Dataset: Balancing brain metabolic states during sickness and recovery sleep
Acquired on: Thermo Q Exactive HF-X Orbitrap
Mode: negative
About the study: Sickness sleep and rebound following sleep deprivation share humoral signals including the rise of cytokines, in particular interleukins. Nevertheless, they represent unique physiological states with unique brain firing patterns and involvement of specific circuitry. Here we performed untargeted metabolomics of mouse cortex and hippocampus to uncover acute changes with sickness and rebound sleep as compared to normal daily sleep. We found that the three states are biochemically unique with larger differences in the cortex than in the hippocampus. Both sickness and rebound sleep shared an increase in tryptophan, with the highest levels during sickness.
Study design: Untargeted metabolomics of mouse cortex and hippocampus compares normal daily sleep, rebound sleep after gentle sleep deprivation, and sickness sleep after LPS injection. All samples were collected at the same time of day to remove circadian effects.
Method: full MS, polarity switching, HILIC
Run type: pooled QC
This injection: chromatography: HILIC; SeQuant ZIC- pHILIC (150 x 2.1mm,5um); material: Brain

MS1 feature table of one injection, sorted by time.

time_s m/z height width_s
569 365.0016 6.9e5 6
569 103.0035 5.1e5 11
569 351.0056 4.1e5 6
569 366.9654 3.2e5 7
569 326.0256 3.0e5 6
570 174.9563 4.8e6 10
570 248.9835 1.7e6 9
570 300.0486 1.6e6 10
570 402.9865 7.1e5 7
570 212.9624 7.0e5 9
570 382.0939 3.5e5 7
570 346.9700 3.5e5 9
570 326.9607 3.4e5 9
572 270.9314 7.6e5 8
572 252.9881 6.7e5 9
572 312.9550 3.8e5 9
572 659.1143 3.1e5 7
573 495.0421 4.0e6 7
573 112.0515 2.5e6 26
573 174.0880 9.2e5 6
573 555.0087 4.5e5 7
573 230.0221 3.5e5 10
573 192.9881 3.3e5 8
574 115.0763 4.7e6 21
574 135.0297 3.1e6 10
574 428.0261 2.4e6 8
574 274.1043 2.1e6 9
574 487.0998 1.8e6 9
574 405.0102 8.3e5 8
574 131.0824 6.7e5 7
574 207.0144 5.6e5 9
574 180.8998 5.6e5 15
574 498.9923 4.8e5 9
574 280.0225 3.4e5 8
575 647.0648 1.4e6 7
575 401.0055 8.4e5 9
575 211.0011 6.1e5 10
575 80.7580 3.4e5 8
575 464.9769 3.3e5 9
575 345.0102 3.2e5 8
575 111.0199 3.1e5 9
576 239.1147 3.5e6 3
576 194.9056 1.1e6 9
576 553.0478 5.2e5 7
576 172.9577 5.2e5 11
576 422.9539 5.0e5 7
576 341.0041 4.0e5 7
576 123.9462 3.5e5 7
577 121.0293 4.1e6 11
577 73.0294 3.4e6 36
577 135.0298 3.3e6 10
577 143.1076 3.2e6 24
577 166.0541 2.5e6 35
577 334.1254 9.4e5 8
577 154.0621 8.7e5 28
577 191.0196 4.0e5 30
577 233.0777 3.3e5 7
578 493.0264 1.6e6 7
578 99.0086 1.0e6 9
578 163.0733 6.9e5 30
578 344.0385 5.5e5 8
579 278.5283 1.2e6 9
579 580.0464 3.4e5 7
581 246.9679 1.5e6 9
581 258.0382 1.1e6 8
581 210.0283 1.0e6 3
581 429.0578 5.2e5 8
581 398.9553 4.0e5 7
581 174.9468 3.8e5 10
582 157.1232 4.2e6 13
582 338.9885 2.0e6 7
582 156.0301 1.5e6 17
582 101.0243 1.4e6 22
582 253.0499 9.4e5 11
582 268.9159 5.3e5 10
582 324.9451 3.4e5 8
582 147.0325 3.3e5 8
583 89.0244 1.3e6 15
583 317.0276 1.3e6 8
583 102.0559 9.6e5 88
583 328.9807 5.2e5 9
584 78.9590 4.9e6 18
584 103.0400 1.1e6 9
584 275.1248 9.9e5 8
584 251.0035 4.8e5 9
584 303.0352 3.9e5 10
585 302.5333 2.6e6 9
585 156.9459 1.7e6 12
585 259.0223 1.0e6 9
585 247.0306 7.3e5 8
585 67.3431 6.7e5 9
585 67.3437 4.2e5 9
585 421.0644 3.9e5 6
585 232.0103 3.5e5 8
586 273.0380 9.3e5 8
586 172.0250 4.3e5 10
586 192.0179 4.1e5 8
587 80.9746 2.0e6 10
587 613.1401 1.5e6 9
587 243.0273 9.0e5 11
